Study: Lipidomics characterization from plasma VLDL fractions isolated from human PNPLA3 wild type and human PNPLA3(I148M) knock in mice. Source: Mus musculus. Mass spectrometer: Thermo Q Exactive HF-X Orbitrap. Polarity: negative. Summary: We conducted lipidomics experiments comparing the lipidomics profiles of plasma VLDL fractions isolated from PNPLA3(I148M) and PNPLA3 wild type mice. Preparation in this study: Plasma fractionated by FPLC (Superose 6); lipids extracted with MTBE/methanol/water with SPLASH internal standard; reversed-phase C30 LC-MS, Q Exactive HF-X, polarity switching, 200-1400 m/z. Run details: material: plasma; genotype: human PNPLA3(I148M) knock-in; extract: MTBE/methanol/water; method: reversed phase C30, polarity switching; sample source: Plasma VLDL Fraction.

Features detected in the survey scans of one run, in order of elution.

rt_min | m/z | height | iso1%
21.56 | 246.1211 | 8.8e4 | -
21.57 | 543.0275 | 3.0e5 | -
21.57 | 618.8674 | 6.9e4 | -
21.59 | 258.9163 | 1.1e5 | -
21.59 | 247.7953 | 9.4e4 | -
21.59 | 779.7495 | 8.9e4 | -
21.59 | 544.9667 | 8.8e4 | -
21.59 | 203.0204 | 7.8e4 | -
21.61 | 428.9639 | 2.3e5 | -
21.61 | 588.8352 | 1.1e5 | -
21.61 | 262.1236 | 8.3e4 | -
21.62 | 247.0940 | 9.1e4 | -
21.64 | 688.9587 | 3.2e5 | -
21.64 | 248.9494 | 2.8e5 | -
21.67 | 248.8271 | 1.3e5 | -
21.68 | 426.9513 | 1.0e5 | -
21.68 | 594.9634 | 7.8e4 | -
21.68 | 689.9606 | 7.6e4 | -
21.69 | 770.9617 | 3.0e5 | -
21.69 | 506.8970 | 2.4e5 | -
21.69 | 213.0990 | 7.3e4 | -
21.71 | 253.1447 | 3.2e5 | -
21.71 | 236.1055 | 1.6e5 | -
21.71 | 597.5459 | 1.6e5 | -
21.71 | 737.5819 | 1.1e5 | -
21.71 | 264.0954 | 9.9e4 | -
21.71 | 249.0337 | 9.9e4 | -
21.71 | 854.9615 | 9.8e4 | -
21.72 | 222.9691 | 3.2e5 | -
21.72 | 224.8443 | 1.9e5 | -
21.72 | 458.8948 | 1.3e5 | -
21.72 | 625.5771 | 1.2e5 | -
21.72 | 468.8972 | 1.1e5 | -
21.72 | 570.5175 | 1.1e5 | -
21.72 | 460.8919 | 8.7e4 | -
21.74 | 212.9876 | 2.6e5 | -
21.74 | 250.9645 | 2.5e5 | -
21.74 | 467.9479 | 2.4e5 | -
21.74 | 399.9602 | 2.3e5 | -
21.74 | 421.9427 | 2.1e5 | -
21.74 | 204.9702 | 2.0e5 | -
21.74 | 521.9145 | 2.0e5 | -
21.74 | 565.5571 | 2.0e5 | -
21.74 | 446.9065 | 1.9e5 | -
21.74 | 333.9385 | 1.8e5 | -
21.74 | 510.8822 | 1.6e5 | -
21.74 | 514.8935 | 1.5e5 | -
21.74 | 500.9066 | 1.4e5 | -
21.74 | 331.1126 | 1.4e5 | -
21.74 | 536.8851 | 1.4e5 | -
21.74 | 578.8697 | 1.4e5 | -
21.74 | 595.5686 | 1.3e5 | -
21.74 | 402.9848 | 1.2e5 | -
21.74 | 362.9416 | 1.2e5 | -
21.74 | 402.8853 | 1.1e5 | -
21.74 | 279.1210 | 1.1e5 | -
21.74 | 557.9170 | 1.1e5 | -
21.74 | 538.5294 | 1.1e5 | -
21.74 | 334.9978 | 1.0e5 | -
21.74 | 300.1319 | 1.0e5 | -
21.74 | 375.1642 | 9.6e4 | -
21.74 | 490.8591 | 9.5e4 | -
21.74 | 274.9767 | 9.4e4 | -
21.74 | 329.0713 | 9.1e4 | -
21.74 | 531.4101 | 8.8e4 | -
21.74 | 212.9108 | 8.2e4 | -
21.75 | 374.9071 | 2.8e5 | -
21.75 | 378.9188 | 2.8e5 | -
21.75 | 442.8949 | 2.5e5 | -
21.75 | 413.0907 | 2.4e5 | -
21.75 | 285.9673 | 2.3e5 | -
21.75 | 593.5889 | 2.1e5 | 53
21.75 | 343.9261 | 2.0e5 | -
21.75 | 396.8915 | 1.7e5 | -
21.75 | 321.9440 | 1.7e5 | -
21.75 | 663.6675 | 1.6e5 | -
21.75 | 264.9344 | 1.6e5 | -
21.75 | 400.9097 | 1.5e5 | -
21.75 | 279.0098 | 1.4e5 | -
21.75 | 469.9140 | 1.4e5 | -
21.75 | 286.1163 | 1.4e5 | -
21.75 | 456.8980 | 1.3e5 | -
21.75 | 307.1091 | 1.3e5 | -
21.75 | 308.9162 | 1.2e5 | -
21.75 | 276.1038 | 1.1e5 | -
21.75 | 506.8728 | 1.1e5 | -
21.75 | 371.1688 | 1.0e5 | -
21.75 | 514.4548 | 1.0e5 | -
21.75 | 361.1486 | 1.0e5 | -
21.75 | 383.3539 | 9.3e4 | -
21.75 | 548.8829 | 9.3e4 | -
21.75 | 202.9288 | 9.3e4 | -
21.75 | 356.9775 | 9.0e4 | -
21.75 | 262.1237 | 9.0e4 | -
21.75 | 472.9118 | 8.7e4 | -
21.75 | 208.0493 | 8.4e4 | -
21.75 | 529.4727 | 8.3e4 | -
21.75 | 255.1102 | 7.0e4 | -
21.77 | 306.9193 | 3.2e5 | -
21.77 | 709.6469 | 2.8e5 | -
21.77 | 457.3890 | 1.7e5 | -
21.77 | 567.5372 | 1.4e5 | -
21.77 | 286.0270 | 1.1e5 | -
21.77 | 239.1293 | 1.0e5 | -
21.77 | 293.1029 | 9.9e4 | -
21.77 | 227.0928 | 9.2e4 | -
21.77 | 507.8767 | 8.8e4 | -
21.77 | 266.9104 | 8.4e4 | -
21.77 | 646.8574 | 7.9e4 | -
21.78 | 249.0018 | 3.3e5 | -
21.78 | 621.6195 | 2.3e5 | -
21.78 | 569.5144 | 2.0e5 | -
21.78 | 656.8860 | 2.0e5 | -
21.78 | 489.9302 | 1.9e5 | -
21.78 | 640.5958 | 1.6e5 | -
21.78 | 492.8562 | 1.5e5 | -
21.78 | 679.6620 | 1.5e5 | -
21.78 | 508.8944 | 1.4e5 | -
21.78 | 719.5875 | 1.3e5 | -
21.78 | 440.4197 | 1.2e5 | -
21.78 | 342.0537 | 1.2e5 | -
21.78 | 514.9215 | 1.2e5 | -
21.78 | 724.6911 | 1.1e5 | -
21.78 | 327.0927 | 1.0e5 | -
21.78 | 608.6084 | 9.8e4 | -
21.78 | 357.0775 | 9.6e4 | -
21.78 | 468.4509 | 8.3e4 | -
21.80 | 668.6275 | 1.7e5 | -
21.80 | 498.7851 | 1.5e5 | -
21.80 | 249.1497 | 1.4e5 | -
21.80 | 257.1255 | 1.3e5 | -
21.80 | 248.8302 | 1.2e5 | -
21.80 | 250.1593 | 1.2e5 | -
21.80 | 208.0724 | 1.2e5 | -
21.80 | 237.0877 | 1.1e5 | -
21.81 | 736.5860 | 1.3e5 | -
21.81 | 247.0941 | 9.1e4 | -
21.83 | 639.5934 | 3.3e5 | -
21.83 | 751.7182 | 1.2e5 | -
21.84 | 229.0496 | 1.4e5 | -
21.84 | 262.9895 | 1.1e5 | -
21.84 | 269.1400 | 8.7e4 | -
21.86 | 543.0275 | 2.5e5 | -
21.86 | 723.6870 | 1.7e5 | -
21.86 | 294.1795 | 1.5e5 | -
21.86 | 586.8380 | 9.8e4 | -
21.87 | 797.6037 | 2.0e5 | 43
21.87 | 814.6016 | 1.2e5 | -
21.87 | 522.9113 | 1.0e5 | -
21.87 | 265.1479 | 9.1e4 | -
21.87 | 752.7210 | 8.3e4 | -
21.87 | 230.0416 | 7.8e4 | -
21.92 | 584.5332 | 2.7e5 | -
21.92 | 695.6558 | 2.0e5 | 56
21.92 | 594.9637 | 1.1e5 | -
21.92 | 542.4856 | 7.5e4 | -
21.93 | 500.4392 | 3.1e5 | -
21.93 | 540.8582 | 1.9e5 | -
21.93 | 365.1349 | 1.2e5 | -
21.93 | 578.8690 | 1.2e5 | -
21.93 | 664.6697 | 9.2e4 | -
21.93 | 362.8758 | 7.6e4 | -
21.95 | 607.6045 | 3.1e5 | -
21.95 | 367.1346 | 3.0e5 | -
21.95 | 731.6233 | 2.6e5 | -
21.95 | 467.9479 | 2.6e5 | -
21.95 | 414.1247 | 2.5e5 | -
21.95 | 333.9384 | 2.4e5 | -
21.95 | 397.3690 | 2.3e5 | -
21.95 | 443.1517 | 1.9e5 | -
21.95 | 579.5727 | 1.9e5 | -
21.95 | 535.9357 | 1.5e5 | -
21.95 | 471.1465 | 1.4e5 | -
21.95 | 262.9895 | 1.3e5 | -
21.95 | 399.1503 | 1.1e5 | -
21.96 | 346.9976 | 3.5e5 | -
21.96 | 285.9673 | 2.8e5 | -
21.96 | 279.0098 | 2.6e5 | -
21.96 | 402.9852 | 2.6e5 | -
21.96 | 439.8891 | 2.3e5 | -
21.96 | 651.6307 | 1.9e5 | -
21.96 | 435.8945 | 1.8e5 | -
21.96 | 470.9729 | 1.5e5 | -
21.96 | 385.1346 | 1.4e5 | -
21.96 | 323.0361 | 1.3e5 | -
21.96 | 507.8767 | 1.2e5 | -
21.96 | 363.0042 | 1.2e5 | -
21.96 | 407.1452 | 1.0e5 | -
21.96 | 594.5923 | 9.0e4 | -
21.97 | 287.0697 | 3.4e5 | -
21.97 | 237.0758 | 3.2e5 | -
21.97 | 446.9063 | 3.2e5 | -
21.97 | 404.9295 | 2.9e5 | -
21.97 | 253.0889 | 2.1e5 | -
21.97 | 273.1206 | 2.0e5 | -
21.97 | 239.9496 | 1.8e5 | -
21.97 | 294.0977 | 1.6e5 | -
21.97 | 375.1524 | 1.5e5 | -
21.97 | 286.1162 | 1.3e5 | -
21.97 | 239.0733 | 1.2e5 | -
